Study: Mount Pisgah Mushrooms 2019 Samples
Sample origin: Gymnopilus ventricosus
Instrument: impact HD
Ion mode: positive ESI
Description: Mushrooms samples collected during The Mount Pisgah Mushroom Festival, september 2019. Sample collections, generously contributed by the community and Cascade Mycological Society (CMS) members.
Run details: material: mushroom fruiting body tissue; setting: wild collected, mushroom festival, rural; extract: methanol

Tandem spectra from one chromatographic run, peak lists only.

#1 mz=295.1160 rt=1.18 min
mz,intensity
84.0138,27
102.0268,6
120.0542,100
121.0571,6
131.0226,5
136.0373,11
166.0638,35
186.0704,6
231.0954,7

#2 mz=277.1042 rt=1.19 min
mz,intensity
84.0141,10
84.9953,4
91.0247,7
98.0313,4
100.9627,4
117.0315,10
120.0543,100
121.0571,4
126.9442,5
130.0407,11
132.0561,28
133.0598,4
142.0418,8
144.0565,33
146.0380,6
148.9977,4
155.0643,5
159.0680,33
160.0769,6
166.0639,9
167.0138,9
170.0355,11
170.0996,5
185.0271,8
190.9955,4
203.0411,5
228.0833,5
245.0899,4
259.0891,7
263.0992,5

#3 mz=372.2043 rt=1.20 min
mz,intensity
83.0306,7
95.0298,12
110.0436,80
111.0292,6
112.0593,7
121.0749,6
141.0663,5
156.0532,57
200.9917,10
212.0870,5
231.1317,12
249.1445,100
250.1384,8
251.1454,7
276.1578,18
294.1680,47
295.1743,7
296.1772,6
322.1639,5
326.1965,39
340.1754,65
341.1788,10
372.2029,87

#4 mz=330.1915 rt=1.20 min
mz,intensity
69.0379,4
70.0323,23
84.0120,6
86.0657,22
95.0209,4
98.0336,5
102.0252,18
130.0599,4
132.0757,6
144.0558,5
155.0579,12
173.0701,12
175.0654,4
183.1267,10
185.0243,7
211.1231,5
217.0996,100
218.1037,15
311.0977,8

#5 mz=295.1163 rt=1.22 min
mz,intensity
70.0319,5
84.0140,26
84.9283,4
102.0283,8
120.0544,100
131.0229,7
136.0370,10
141.0014,8
143.0145,6
149.0362,4
159.0078,6
161.0250,7
166.0641,34
186.0682,11
205.0191,5
231.0964,10

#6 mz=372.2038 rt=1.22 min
mz,intensity
95.0325,6
98.9478,4
110.0426,84
111.0278,4
111.0490,12
112.0622,4
121.0764,4
129.0775,4
149.0719,9
156.0538,59
157.0564,4
158.9738,5
164.9666,4
175.0132,4
187.0952,5
200.9912,9
201.9977,4
213.0635,4
221.0243,4
231.1318,7
237.0818,5
249.1441,86
250.1443,9
276.1554,18
277.0886,4
294.1678,48
295.1627,6
296.1694,4
311.1377,6
322.1708,5
326.1957,21
327.2078,7
328.2107,7
340.1768,50
341.1841,13
372.2028,100

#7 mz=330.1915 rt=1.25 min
mz,intensity
70.0313,25
84.0127,16
86.0667,17
102.0260,26
116.0427,6
129.0399,5
129.0752,5
132.0764,6
144.0571,48
152.0334,13
155.0579,6
156.0578,7
171.0710,8
173.0694,23
175.0114,4
182.0369,7
183.1288,13
185.0190,5
197.1074,6
199.0883,5
215.1212,4
217.0997,100
218.1024,11
243.1154,4
311.0945,9

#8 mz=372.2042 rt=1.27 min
mz,intensity
93.0157,5
95.0316,12
110.0435,98
112.0601,7
121.0748,10
149.0716,6
156.0539,50
231.1341,8
249.1441,97
250.1466,17
276.1560,19
294.1687,49
295.1654,7
296.1876,5
322.1661,10
326.1955,26
327.1962,10
340.1767,55
341.1841,13
372.2042,100

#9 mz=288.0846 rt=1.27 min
mz,intensity
77.0065,6
105.0055,100
106.0081,8
110.0433,19
116.0443,5
196.0666,9
214.0787,14
242.0749,7

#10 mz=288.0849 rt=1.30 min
mz,intensity
77.0076,4
84.0510,6
105.0052,100
106.0090,6
109.0371,6
110.0438,21
173.0699,8
196.0678,12
214.0780,18
242.0776,6

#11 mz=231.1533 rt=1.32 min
mz,intensity
70.0328,11
72.0485,100
86.0663,27
116.0434,26
132.0767,5

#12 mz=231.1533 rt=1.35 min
mz,intensity
70.0321,46
72.0484,76
73.0510,5
86.0658,50
98.0291,5
116.0439,100
117.0473,8
129.0741,5
132.0760,5
136.9647,5
138.0652,8
